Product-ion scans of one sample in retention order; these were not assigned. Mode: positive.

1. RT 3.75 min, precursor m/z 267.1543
99.080 18
119.084 22
189.136 16
191.071 16
206.077 17
212.109 17
215.009 21
221.109 20
251.186 18
267.157 100

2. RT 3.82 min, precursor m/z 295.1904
105.071 19
163.147 16
191.095 22
197.117 47
199.158 15
209.120 100
259.155 17
277.144 26
279.138 27
293.159 33

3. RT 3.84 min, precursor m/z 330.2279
84.088 10
105.030 11
149.058 91
149.093 14
191.103 21
209.118 27
295.179 100
296.189 34
313.212 12
330.226 14

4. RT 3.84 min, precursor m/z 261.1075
97.103 14
127.080 9
174.073 11
185.129 11
195.032 11
197.006 13
201.012 12
201.096 11
233.077 11
261.104 100

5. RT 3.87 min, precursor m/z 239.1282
97.035 23
118.096 18
123.077 20
162.987 17
163.072 100
195.045 19
197.016 16
219.060 24
221.149 20
222.080 17

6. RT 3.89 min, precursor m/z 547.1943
233.076 23
236.117 5
319.058 5
335.184 10
337.052 15
337.105 100
337.159 6
338.067 4
338.109 38
339.104 8

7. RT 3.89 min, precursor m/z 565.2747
249.146 13
250.152 4
251.161 5
335.175 11
336.189 6
337.101 100
338.097 12
338.160 6
563.317 9
563.355 10

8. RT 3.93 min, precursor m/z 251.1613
95.052 7
105.030 6
119.090 9
125.099 7
193.088 6
207.135 6
217.132 9
230.034 6
233.160 7
251.161 100

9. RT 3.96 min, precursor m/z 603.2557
207.111 8
219.107 7
233.071 8
249.061 8
261.108 14
282.189 8
365.136 100
366.102 8
366.138 37
367.128 11

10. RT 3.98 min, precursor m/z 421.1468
123.040 3
126.091 2
149.058 2
171.111 2
180.982 3
261.106 2
311.146 3
403.189 2
419.249 4
421.145 100

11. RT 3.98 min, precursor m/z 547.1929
129.126 3
233.078 10
234.088 4
313.110 4
333.091 4
337.099 100
338.104 22
369.241 3
380.213 3
545.243 5

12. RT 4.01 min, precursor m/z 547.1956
163.073 35
181.051 19
221.148 18
233.083 25
261.070 19
261.113 61
262.096 33
307.195 19
337.095 100
531.264 22

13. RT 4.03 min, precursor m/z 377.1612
105.035 28
149.065 10
160.991 25
179.005 23
191.055 13
197.013 26
215.024 15
258.103 100
295.083 45
313.089 33

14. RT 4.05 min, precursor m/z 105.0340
104.985 6
105.009 16
105.035 100
105.070 9

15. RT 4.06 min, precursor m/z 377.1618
99.036 21
105.011 39
149.062 100
190.167 21
213.032 30
215.026 32
277.215 22
341.116 22
359.204 28
375.183 30

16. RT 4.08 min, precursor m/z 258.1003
160.996 46
163.072 23
164.073 51
178.998 26
197.006 30
209.060 23
215.022 100
219.023 23
239.120 28
258.099 38

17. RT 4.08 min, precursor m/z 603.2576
163.033 2
243.098 2
261.059 5
261.107 17
262.115 8
278.192 4
288.140 2
365.134 100
366.136 23
367.143 3

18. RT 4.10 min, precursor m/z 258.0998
105.029 26
117.083 23
163.075 73
164.078 100
191.061 31
197.008 42
215.015 59
239.123 24
240.133 67
258.100 99

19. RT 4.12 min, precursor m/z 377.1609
105.037 27
149.064 85
160.992 60
215.008 32
258.102 100
295.083 68
313.066 29
313.099 29
314.094 31
375.219 37

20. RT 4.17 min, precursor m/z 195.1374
81.075 19
97.071 18
107.089 16
121.099 19
133.098 41
167.109 18
176.143 20
177.107 17
177.131 23
195.134 100

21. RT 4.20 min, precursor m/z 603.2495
261.106 28
262.106 5
349.163 5
365.022 6
365.049 6
365.138 100
366.141 19
430.721 5
547.309 4
601.361 6

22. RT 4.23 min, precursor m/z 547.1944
117.071 4
127.117 5
183.105 4
225.127 8
233.081 20
307.148 9
308.190 6
337.103 100
338.104 19
339.174 5

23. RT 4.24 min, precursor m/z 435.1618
175.118 3
227.132 5
235.122 4
245.141 3
249.145 3
317.126 5
377.153 10
433.210 3
433.253 3
435.162 100

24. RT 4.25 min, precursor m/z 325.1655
115.070 33
141.064 38
149.032 43
149.058 100
211.101 53
225.116 27
267.045 36
273.175 26
307.151 32
325.167 51

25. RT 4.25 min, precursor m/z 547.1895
233.077 12
261.112 11
307.188 7
337.054 23
337.105 100
338.011 7
338.104 23
397.311 7
410.054 6
529.227 6

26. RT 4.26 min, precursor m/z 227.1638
127.109 52
149.056 48
151.115 30
167.123 31
173.136 26
185.166 27
191.139 56
209.148 83
211.083 30
227.161 100

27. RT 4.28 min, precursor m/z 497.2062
125.047 5
259.093 100
260.094 15
261.050 6
261.107 85
262.019 5
262.111 18
337.106 8
495.244 6
497.204 18

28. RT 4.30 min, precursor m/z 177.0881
105.019 10
177.088 100

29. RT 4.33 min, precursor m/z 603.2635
95.085 6
209.146 6
252.087 6
261.112 41
262.094 7
283.163 8
337.094 14
365.133 100
366.080 7
366.139 19

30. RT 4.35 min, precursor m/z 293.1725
99.031 32
99.045 37
179.151 31
183.104 41
201.052 33
203.045 38
215.006 36
235.133 100
249.052 30
277.168 34

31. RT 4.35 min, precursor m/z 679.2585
150.108 3
243.096 4
294.166 4
337.101 59
338.099 7
365.046 4
365.136 100
366.140 21
367.133 4
367.201 4

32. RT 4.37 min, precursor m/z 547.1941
151.069 5
233.078 15
261.106 8
262.123 5
308.183 5
311.206 5
337.104 100
338.107 30
508.377 5
530.284 5

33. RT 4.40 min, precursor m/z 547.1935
137.055 5
160.054 5
205.017 7
233.077 23
335.168 10
337.104 100
338.105 19
485.083 5
529.311 6
545.300 5

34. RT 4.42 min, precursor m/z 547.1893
121.058 5
233.022 4
233.077 22
234.084 5
261.108 5
308.183 9
337.041 6
337.103 100
338.107 22
447.286 4

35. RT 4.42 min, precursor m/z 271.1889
91.053 69
95.051 75
99.087 82
99.979 61
135.122 59
163.088 81
173.131 65
186.016 72
235.205 100
255.083 83

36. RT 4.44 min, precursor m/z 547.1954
123.081 7
233.080 19
234.091 9
261.100 10
335.180 6
337.028 8
337.103 100
338.105 24
338.214 7
545.281 5

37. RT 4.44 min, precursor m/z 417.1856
167.106 20
209.075 21
233.063 25
253.149 21
261.113 36
294.230 17
401.231 24
415.141 25
415.252 22
417.191 100

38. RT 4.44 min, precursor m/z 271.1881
119.075 12
137.096 12
139.076 11
139.101 10
149.062 19
149.126 11
219.130 13
239.095 10
241.101 13
271.187 100

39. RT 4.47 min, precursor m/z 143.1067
112.018 11
118.998 10
125.077 23
125.100 31
126.065 13
143.110 100

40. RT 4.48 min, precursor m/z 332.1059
105.019 8
123.038 6
149.061 100
150.052 7
167.114 7
176.996 7
177.029 36
199.070 6
285.054 6
297.187 7

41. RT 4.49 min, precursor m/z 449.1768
95.082 3
127.119 3
149.053 3
203.130 3
259.160 7
333.096 18
429.226 4
447.232 11
447.293 4
449.179 100

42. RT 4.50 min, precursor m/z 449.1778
97.103 4
125.096 4
165.081 3
227.138 5
233.079 3
245.136 6
333.097 12
334.104 3
447.211 4
449.175 100

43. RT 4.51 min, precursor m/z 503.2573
163.111 14
165.086 15
233.081 100
261.105 31
261.146 23
262.116 17
263.113 17
267.161 42
382.157 14
485.324 16

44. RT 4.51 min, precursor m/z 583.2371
163.075 20
201.118 23
267.133 17
403.179 29
463.168 22
523.216 35
580.354 21
581.274 17
581.348 35
583.235 100

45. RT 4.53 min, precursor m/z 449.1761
97.069 10
177.056 12
229.067 15
233.077 13
268.154 10
268.256 10
282.120 11
333.096 15
447.233 16
449.179 100

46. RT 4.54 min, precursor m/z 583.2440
201.128 15
267.152 16
343.151 11
379.245 11
463.192 23
523.211 21
580.339 25
581.357 12
581.385 10
583.241 100

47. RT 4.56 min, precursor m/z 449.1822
89.057 26
149.030 35
149.060 100
150.060 21
193.086 48
341.104 29
429.256 43
447.234 35
447.277 29
449.181 76

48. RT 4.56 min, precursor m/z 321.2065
105.023 15
155.088 11
155.108 46
160.987 12
215.008 16
239.160 10
257.073 16
301.121 12
319.151 29
321.203 100

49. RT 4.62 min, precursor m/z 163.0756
105.004 8
105.034 50
106.036 6
163.073 100

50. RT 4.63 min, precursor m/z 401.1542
125.055 18
163.078 41
177.087 18
203.038 19
233.074 19
312.149 20
383.235 20
399.274 27
399.307 18
401.153 100

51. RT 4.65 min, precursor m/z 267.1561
85.063 89
93.073 100
99.037 82
99.077 82
109.103 75
125.089 80
167.147 94
168.103 85
215.166 87
245.073 86

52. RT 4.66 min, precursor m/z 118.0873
101.059 16
118.089 100

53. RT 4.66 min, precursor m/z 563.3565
261.112 21
261.164 9
325.134 8
337.107 15
351.177 9
371.072 9
466.263 9
545.263 10
561.323 26
563.358 100

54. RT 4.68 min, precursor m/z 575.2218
209.156 5
259.087 6
261.106 63
335.173 9
335.198 7
337.107 100
338.102 29
353.092 14
354.136 5
365.131 72

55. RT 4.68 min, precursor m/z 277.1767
99.041 11
109.096 12
135.092 11
153.095 11
179.090 10
196.995 11
260.208 13
275.261 16
275.285 17
277.179 100

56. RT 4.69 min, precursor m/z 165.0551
105.032 7
106.043 12
121.030 10
122.032 9
156.079 6
165.057 100

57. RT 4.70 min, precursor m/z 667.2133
337.033 10
337.100 100
338.097 8
353.032 9
353.098 69
354.069 10
354.104 19
549.236 8
609.209 9
609.244 10

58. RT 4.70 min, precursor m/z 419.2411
125.096 6
163.080 6
181.022 6
227.120 10
229.133 6
245.122 5
383.218 5
417.184 7
417.249 9
419.241 100

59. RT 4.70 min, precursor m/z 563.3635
195.097 16
233.060 24
325.174 17
337.132 16
351.208 17
353.099 100
363.225 17
561.261 26
561.299 14
561.356 34

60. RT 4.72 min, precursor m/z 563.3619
227.129 9
325.208 6
337.105 6
353.101 10
355.204 8
447.276 7
560.319 6
561.322 11
561.350 22
563.360 100

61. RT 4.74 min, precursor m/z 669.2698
121.059 9
227.143 10
287.151 12
337.106 11
365.134 15
549.201 12
549.230 15
609.256 32
667.339 9
669.267 100

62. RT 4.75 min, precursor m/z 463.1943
99.045 9
149.055 9
217.148 6
249.151 6
323.185 6
347.111 12
365.150 7
461.222 12
461.272 6
463.190 100

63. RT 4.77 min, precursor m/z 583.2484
130.109 6
143.105 7
267.136 6
267.161 12
337.102 100
338.088 14
338.115 11
580.350 10
581.319 14
581.364 7

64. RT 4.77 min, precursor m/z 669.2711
169.109 9
214.119 8
227.144 7
353.080 12
353.099 10
359.189 7
429.183 13
549.229 15
609.260 19
669.267 100

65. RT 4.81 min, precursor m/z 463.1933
143.112 7
161.084 8
191.056 8
243.074 19
247.135 7
300.120 7
347.106 7
443.275 7
461.249 18
463.196 100

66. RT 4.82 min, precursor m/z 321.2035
105.036 8
123.074 9
127.070 7
177.135 9
177.155 8
189.131 7
262.098 10
263.206 9
319.191 22
321.206 100

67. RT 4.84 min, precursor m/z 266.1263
99.015 28
131.092 32
159.031 30
163.072 37
167.075 39
186.066 29
201.051 29
237.057 62
238.123 35
247.151 100

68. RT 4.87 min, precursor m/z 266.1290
125.030 51
163.020 34
163.075 100
163.106 34
164.070 81
172.073 35
187.184 32
196.996 34
221.020 32
247.138 37

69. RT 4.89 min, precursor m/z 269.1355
105.023 26
163.085 35
167.078 34
191.142 20
203.136 35
211.111 31
251.166 20
251.208 100
252.203 16
267.169 41

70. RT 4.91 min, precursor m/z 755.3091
95.047 11
211.158 7
277.121 7
445.232 9
515.196 8
575.247 15
635.266 12
695.280 31
696.302 10
755.307 100

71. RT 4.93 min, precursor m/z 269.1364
87.050 14
107.077 11
121.102 10
178.128 15
224.135 10
226.081 10
233.189 10
251.160 12
253.158 11
269.133 100

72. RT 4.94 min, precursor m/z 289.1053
97.081 91
137.079 76
187.102 76
217.191 79
251.212 73
253.037 85
268.096 100
270.196 76
271.186 65
276.077 86

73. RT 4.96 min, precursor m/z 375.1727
105.036 19
149.064 45
214.118 17
233.069 17
234.080 14
254.098 15
259.127 18
353.051 20
373.201 16
375.175 100

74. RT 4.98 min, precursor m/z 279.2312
91.052 80
123.112 67
187.141 73
201.161 76
203.179 77
205.206 67
210.083 77
233.133 74
243.199 100
261.225 99

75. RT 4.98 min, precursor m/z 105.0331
104.911 12
105.020 29
105.037 100

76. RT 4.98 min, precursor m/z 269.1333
95.046 11
99.041 8
105.026 8
138.101 9
141.090 18
162.008 8
171.040 8
209.163 10
267.164 25
269.136 100

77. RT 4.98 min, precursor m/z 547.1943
217.132 4
233.077 6
261.088 6
261.116 5
307.093 5
335.221 4
337.102 100
338.109 17
509.271 3
545.352 9

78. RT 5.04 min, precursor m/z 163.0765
105.034 33
163.075 100

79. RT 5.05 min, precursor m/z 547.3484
233.079 22
337.103 100
338.058 6
338.108 24
369.223 12
387.239 14
388.245 10
529.340 9
545.311 7
545.350 15

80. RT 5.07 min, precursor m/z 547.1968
233.082 9
234.081 6
245.138 7
335.177 10
337.104 100
337.233 6
338.107 21
509.346 5
545.328 9
545.350 9

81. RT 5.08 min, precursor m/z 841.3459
195.108 7
279.176 8
361.179 5
421.184 7
661.299 7
721.296 10
781.343 19
782.255 6
782.333 11
841.349 100

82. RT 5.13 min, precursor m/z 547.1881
179.092 6
193.050 5
221.118 6
233.079 17
237.131 8
337.104 100
338.112 21
491.351 6
545.309 12
545.355 13

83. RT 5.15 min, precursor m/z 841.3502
169.102 17
339.188 15
361.178 9
525.281 9
601.236 11
781.325 13
781.347 19
782.283 8
782.321 8
841.347 100

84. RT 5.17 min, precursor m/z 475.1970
149.013 18
151.025 13
163.075 100
181.115 16
207.119 18
237.069 16
262.108 14
294.213 12
415.172 21
459.286 13

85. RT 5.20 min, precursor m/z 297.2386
107.088 54
209.113 27
210.123 23
233.226 20
239.144 28
261.212 24
278.188 22
279.231 100
280.235 86
295.219 63

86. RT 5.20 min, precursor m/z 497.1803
135.065 46
136.093 29
199.133 43
209.162 29
224.170 29
229.161 32
261.108 100
309.210 32
325.230 31
495.157 30

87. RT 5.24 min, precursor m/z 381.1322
113.097 63
121.018 71
239.164 69
307.125 87
327.232 69
340.118 100
344.246 74
349.167 74
349.234 73
363.238 65

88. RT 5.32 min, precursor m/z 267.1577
105.074 100
123.080 93
127.109 72
137.061 61
173.069 65
239.161 68
245.052 78
249.148 68
251.086 65
252.168 88

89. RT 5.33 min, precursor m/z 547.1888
227.146 7
233.080 30
234.083 5
335.217 12
336.218 11
337.101 100
338.105 29
431.263 10
545.256 9
545.350 22

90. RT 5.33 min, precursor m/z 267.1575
113.091 9
121.106 8
149.085 13
163.079 6
164.105 9
175.060 8
249.098 9
249.148 6
251.209 8
267.156 100

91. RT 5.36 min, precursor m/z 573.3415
227.126 22
233.083 15
261.111 70
262.112 18
335.223 19
337.101 100
365.134 53
385.223 13
415.228 18
555.331 22

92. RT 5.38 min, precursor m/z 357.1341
99.050 32
105.029 49
119.091 33
149.062 100
163.071 58
179.073 37
191.077 63
214.178 25
355.246 52
355.280 70

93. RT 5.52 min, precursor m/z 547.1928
233.051 6
233.077 11
277.106 4
337.105 100
338.105 21
339.105 4
544.297 4
545.180 4
545.274 6
545.339 8

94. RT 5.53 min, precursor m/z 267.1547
109.098 12
123.115 18
133.105 18
151.153 11
177.163 12
179.104 12
183.095 11
207.096 11
249.182 19
267.158 100

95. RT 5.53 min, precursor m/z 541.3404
97.095 100
125.091 66
175.058 55
189.117 67
329.169 54
369.122 54
369.230 62
399.231 79
521.342 69
523.332 69

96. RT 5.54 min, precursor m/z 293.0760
105.036 7
125.059 5
149.056 9
151.091 6
165.129 7
177.134 6
275.198 8
287.125 6
291.233 7
293.074 100

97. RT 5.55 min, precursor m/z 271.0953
105.032 12
121.103 8
128.065 12
149.024 8
149.060 100
151.144 9
160.114 11
211.063 9
255.126 17
267.061 12

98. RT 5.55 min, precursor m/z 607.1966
265.146 12
267.162 7
293.177 11
335.221 6
337.100 100
338.099 23
339.238 6
414.218 7
421.220 7
451.189 6

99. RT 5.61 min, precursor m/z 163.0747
105.030 34
106.034 10
163.077 100

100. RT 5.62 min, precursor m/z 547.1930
171.107 3
233.046 3
233.075 8
234.087 4
337.104 100
338.088 10
338.109 15
431.264 5
545.158 3
545.356 8

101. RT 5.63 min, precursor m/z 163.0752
105.030 24
163.074 100

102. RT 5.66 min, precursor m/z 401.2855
119.074 2
163.054 2
163.075 3
199.079 2
291.269 2
341.196 2
355.303 2
385.239 2
399.299 4
401.287 100

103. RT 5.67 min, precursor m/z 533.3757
123.042 6
125.101 11
168.071 7
301.187 7
325.250 6
337.111 8
423.347 6
531.337 15
531.373 13
533.374 100

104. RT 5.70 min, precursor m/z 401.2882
118.997 2
130.088 2
201.000 2
283.122 2
382.294 2
385.208 3
399.061 2
399.257 3
399.291 4
401.284 100

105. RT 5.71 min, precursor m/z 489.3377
87.039 3
93.075 5
127.068 3
245.190 4
261.118 5
267.158 4
279.206 4
487.323 4
487.355 4
489.339 100

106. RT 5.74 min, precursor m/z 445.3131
119.051 2
153.122 3
180.074 3
183.124 3
209.125 2
233.073 5
233.117 3
251.116 4
277.145 3
445.310 100

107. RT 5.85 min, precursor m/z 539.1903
97.070 12
143.111 13
173.122 13
182.149 13
223.063 14
337.106 18
338.107 13
523.307 13
537.335 14
539.197 100

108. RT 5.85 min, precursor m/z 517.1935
233.076 100
234.091 33
246.164 32
261.109 40
307.108 30
321.246 28
454.235 27
497.048 26
515.310 55
515.353 48

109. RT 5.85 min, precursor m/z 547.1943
168.100 6
181.086 6
233.060 9
233.083 18
261.098 12
337.106 100
338.110 22
363.236 7
545.217 6
545.348 24

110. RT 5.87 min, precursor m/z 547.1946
227.107 5
233.078 14
261.115 5
319.191 7
337.105 100
338.104 20
529.346 5
545.215 5
545.289 5
545.349 13

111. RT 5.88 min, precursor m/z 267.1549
97.066 18
98.985 13
105.022 22
111.111 14
127.079 13
141.096 15
147.121 15
167.141 18
249.219 23
267.151 100

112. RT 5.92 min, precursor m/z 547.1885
171.145 10
337.100 100
337.209 11
338.100 33
347.227 9
431.274 10
525.221 9
528.348 9
544.292 9
545.332 53

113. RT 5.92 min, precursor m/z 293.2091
99.079 13
151.102 10
189.105 11
200.971 10
234.167 10
235.156 10
247.203 12
275.120 9
275.200 13
293.205 100

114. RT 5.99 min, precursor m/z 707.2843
337.098 6
351.147 3
365.085 25
365.134 100
366.132 24
367.147 3
379.111 3
393.272 4
705.490 3
707.287 4

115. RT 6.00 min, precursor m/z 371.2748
97.062 14
163.076 30
204.047 11
255.197 13
279.244 10
304.279 15
329.166 11
346.199 10
355.249 13
371.276 100

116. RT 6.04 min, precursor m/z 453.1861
97.063 3
105.030 5
111.119 3
195.108 3
217.137 3
317.196 3
363.077 4
437.296 4
451.248 6
453.187 100

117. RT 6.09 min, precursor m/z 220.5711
76.963 27
105.035 39
163.076 100

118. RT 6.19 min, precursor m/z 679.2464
87.045 5
117.092 4
133.085 9
291.230 12
337.104 45
338.105 13
365.035 4
365.134 100
366.138 21
677.390 4

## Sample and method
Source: Homo sapiens
Instrument: maXis
Clinical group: deceased
Material: skin swab
Method: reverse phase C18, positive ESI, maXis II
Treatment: decomposition of donor body outdoors
Extract: 80% methanol
Dataset: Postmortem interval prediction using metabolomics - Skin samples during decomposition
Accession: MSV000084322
